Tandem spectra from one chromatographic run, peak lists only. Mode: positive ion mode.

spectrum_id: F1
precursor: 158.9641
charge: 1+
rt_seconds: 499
mz: [135.9808, 135.9697, 117.9596, 114.0664]
height: [6, 22, 100, 8]

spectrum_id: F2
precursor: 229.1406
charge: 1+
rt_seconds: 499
mz: [229.1406, 211.1262, 190.2114, 164.9665, 119.9756, 116.9520, 102.0788]
height: [100, 11, 3, 3, 3, 3, 2]

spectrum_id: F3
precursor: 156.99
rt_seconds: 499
mz: [133.9746, 115.9642]
height: [22, 100]

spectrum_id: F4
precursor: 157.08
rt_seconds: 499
mz: [157.0836, 133.9745, 115.9643]
height: [54, 18, 100]

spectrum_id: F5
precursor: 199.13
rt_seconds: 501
mz: [199.1303, 195.1917, 158.1538, 153.1128, 111.1174, 100.0759]
height: [100, 2, 8, 4, 9, 24]

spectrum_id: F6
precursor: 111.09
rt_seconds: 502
mz: [111.0918, 102.9565]
height: [100, 1]

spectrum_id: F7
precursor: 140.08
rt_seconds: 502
mz: [140.0816, 123.0919, 122.0714, 116.9720]
height: [23, 2, 17, 100]

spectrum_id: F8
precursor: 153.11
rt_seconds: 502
mz: [153.1133, 140.9749, 136.0869, 135.9700, 135.1169, 126.1025, 118.9675, 117.9597, 112.0871, 111.0919, 111.0795, 110.0715, 109.1015, 109.0764, 107.0856, 101.0117, 100.0145]
height: [100, 6, 24, 14, 2, 2, 4, 24, 89, 20, 13, 34, 2, 4, 4, 15, 5]

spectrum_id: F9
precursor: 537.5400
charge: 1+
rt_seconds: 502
mz: [300.0617, 299.3048, 299.0613, 282.2785, 281.2944]
height: [3, 13, 2, 100, 22]

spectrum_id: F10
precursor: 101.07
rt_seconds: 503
mz: [101.1077, 101.0712, 101.0348]
height: [18, 100, 31]

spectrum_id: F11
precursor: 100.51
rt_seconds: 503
mz: [100.1123, 100.0760, 100.0508]
height: [11, 100, 4]

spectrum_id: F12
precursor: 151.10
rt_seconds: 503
mz: [151.0976, 134.0710, 133.1011, 124.0870, 123.1167, 123.0801, 123.0442, 115.8731, 113.9638, 111.0793, 110.0715, 109.1015, 109.0763, 109.0647, 107.0858, 105.9037, 105.0700]
height: [100, 12, 2, 15, 2, 3, 2, 2, 6, 70, 55, 6, 10, 6, 10, 1, 2]

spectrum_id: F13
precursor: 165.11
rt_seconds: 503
mz: [165.1132, 148.0867, 147.0806, 138.1022, 137.0955, 137.0597, 136.0870, 125.0948, 124.0869, 123.1163, 123.0918, 123.0801, 123.0665, 122.0715, 119.0854, 111.0921, 110.0716, 109.1016, 109.0758, 109.0657, 107.0605, 105.0706]
height: [100, 34, 4, 4, 4, 7, 2, 7, 65, 3, 12, 3, 8, 21, 5, 4, 3, 3, 3, 2, 9, 3]

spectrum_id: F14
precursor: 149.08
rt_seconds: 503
mz: [149.0817, 141.9357, 140.0816, 131.0491, 122.0712, 121.9668, 121.0286, 111.0437, 108.0687, 108.0557, 107.0605, 105.0337, 104.8958]
height: [100, 2, 11, 2, 30, 2, 33, 3, 10, 12, 10, 45, 2]

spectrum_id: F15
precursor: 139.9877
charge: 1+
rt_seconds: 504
mz: [139.9876, 123.0916, 122.0713, 116.9721]
height: [4, 3, 17, 100]

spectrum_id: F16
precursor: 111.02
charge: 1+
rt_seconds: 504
mz: [106.0149, 102.9563]
height: [99, 100]

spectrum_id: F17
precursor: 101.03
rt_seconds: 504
mz: [101.1076, 101.0713, 101.0349]
height: [16, 100, 44]

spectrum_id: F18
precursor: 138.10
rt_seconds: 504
mz: [138.1021, 123.0678, 121.0760, 111.0916, 110.0965, 110.0714]
height: [100, 2, 22, 5, 2, 2]

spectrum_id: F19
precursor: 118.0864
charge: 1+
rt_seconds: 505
mz: [118.0863, 100.1124]
height: [100, 13]

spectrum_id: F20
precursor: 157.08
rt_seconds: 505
mz: [157.0836, 140.1184, 140.0779, 133.9747, 115.9643, 114.1023, 111.8974]
height: [88, 3, 3, 25, 100, 2, 2]

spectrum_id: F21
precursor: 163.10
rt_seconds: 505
mz: [163.0975, 146.0713, 145.0644, 140.0822, 136.0868, 123.0793, 122.0714, 121.0759, 121.0648, 120.0559, 110.0716, 108.0555, 107.0853, 107.0607, 105.0445, 105.0338, 101.0964]
height: [100, 6, 2, 3, 16, 14, 31, 3, 2, 4, 6, 2, 2, 2, 3, 20, 2]

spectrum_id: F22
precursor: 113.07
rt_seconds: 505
mz: [113.1075, 113.0902, 113.0711, 113.0598]
height: [98, 69, 100, 14]

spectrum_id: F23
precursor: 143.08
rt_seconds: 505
mz: [143.0812, 127.9673, 119.9749, 119.9674, 118.9675, 116.9519, 101.0712, 100.9573, 100.1124]
height: [9, 4, 5, 2, 42, 8, 100, 5, 3]

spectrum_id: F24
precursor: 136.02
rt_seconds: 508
mz: [136.0214, 119.0605, 109.0762, 109.0108]
height: [100, 3, 11, 1]

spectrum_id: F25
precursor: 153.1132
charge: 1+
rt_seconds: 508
mz: [153.1132, 136.0868, 135.9703, 135.1173, 126.1025, 117.9597, 112.0871, 111.0917, 111.0799, 111.0672, 110.0715, 109.0761, 107.0856, 101.0111]
height: [100, 28, 2, 2, 3, 6, 87, 24, 11, 2, 29, 2, 2, 6]

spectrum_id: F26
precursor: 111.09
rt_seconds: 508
mz: [111.0918, 111.0673, 111.0561, 111.0441, 110.0715]
height: [100, 5, 3, 1, 4]

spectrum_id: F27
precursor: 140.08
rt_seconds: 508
mz: [140.0816, 126.9671, 123.0915, 123.0551, 122.0713, 116.9720]
height: [48, 3, 5, 3, 29, 100]

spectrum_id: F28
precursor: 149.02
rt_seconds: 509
mz: [149.0231, 140.0816, 131.0488, 122.0713, 121.9657, 121.1013, 121.0647, 121.0285, 109.0639, 108.0685, 108.0561, 107.9666, 107.9583, 107.0606, 105.0336]
height: [100, 8, 1, 26, 1, 3, 1, 18, 1, 5, 8, 1, 1, 7, 20]

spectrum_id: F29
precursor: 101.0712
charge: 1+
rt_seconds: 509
mz: [101.1076, 101.0713, 101.0348]
height: [24, 100, 42]

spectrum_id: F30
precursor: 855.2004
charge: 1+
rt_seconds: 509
mz: [855.2059, 757.1829, 362.0249, 361.0267, 360.0267, 359.0668, 359.0269, 358.0675, 357.0665, 356.0701, 302.0582, 301.0600, 300.0644, 288.0098, 287.0057, 286.0091, 285.0092, 217.7960, 180.8113, 144.1619, 141.8711, 117.1241]
height: [100, 3, 12, 4, 3, 4, 4, 12, 14, 6, 4, 6, 4, 6, 13, 4, 5, 3, 3, 3, 3, 3]

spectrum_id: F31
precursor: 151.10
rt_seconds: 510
mz: [151.0976, 134.0714, 133.1007, 124.0869, 123.0798, 111.0793, 110.0715, 109.1017, 109.0762, 109.0647, 107.0858, 107.0604, 105.0705]
height: [100, 12, 1, 14, 1, 60, 50, 2, 9, 3, 6, 2, 1]

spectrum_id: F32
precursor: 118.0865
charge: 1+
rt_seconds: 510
mz: [118.0864, 100.1124]
height: [100, 18]

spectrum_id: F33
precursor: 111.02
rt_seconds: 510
mz: [111.0919, 111.0673, 111.0554, 111.0445, 110.0715]
height: [100, 5, 3, 1, 4]

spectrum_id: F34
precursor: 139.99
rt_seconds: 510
mz: [139.9876, 123.0917, 123.0552, 122.0713, 116.9720]
height: [3, 4, 3, 28, 100]

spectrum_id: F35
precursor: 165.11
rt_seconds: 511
mz: [165.1132, 148.0866, 147.0799, 138.1023, 137.1322, 137.0955, 137.0599, 136.0869, 125.0947, 124.0870, 124.0509, 123.1171, 123.0917, 123.0797, 123.0666, 122.0711, 121.0764, 119.0856, 111.0919, 110.0718, 110.0593, 109.1018, 109.0761, 107.0608]
height: [100, 32, 3, 8, 3, 3, 6, 3, 9, 51, 2, 2, 15, 3, 10, 25, 3, 4, 6, 2, 2, 2, 2, 12]

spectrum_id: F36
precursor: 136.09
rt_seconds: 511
mz: [136.0867, 121.0631, 119.0603, 109.0762, 109.0109, 108.0558, 107.0605]
height: [100, 2, 5, 26, 3, 1, 1]

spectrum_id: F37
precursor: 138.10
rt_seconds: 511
mz: [138.1023, 123.0682, 121.0762, 120.0555, 111.0918, 111.0560, 110.0969, 110.0713]
height: [100, 2, 23, 2, 6, 1, 1, 4]

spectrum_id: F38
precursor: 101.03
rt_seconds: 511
mz: [101.1076, 101.0713, 101.0349]
height: [26, 100, 49]

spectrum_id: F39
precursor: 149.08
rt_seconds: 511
mz: [149.0820, 140.0814, 132.0555, 131.0496, 122.0713, 121.1013, 121.0286, 111.0443, 109.0636, 108.0682, 108.0560, 107.0604, 105.0338]
height: [100, 10, 2, 1, 46, 2, 19, 1, 1, 8, 13, 8, 25]

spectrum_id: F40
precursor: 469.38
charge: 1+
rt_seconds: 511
mz: [469.3792, 393.2152, 287.1744, 143.0078, 104.9717]
height: [100, 6, 88, 5, 35]

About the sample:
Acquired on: qExactive
This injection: run type: blank; method: C18 reversed phase, positive mode, QExactive, data-dependent MS/MS
Project: Fermentation Festival Samples GNPS
Tags: Fermentation
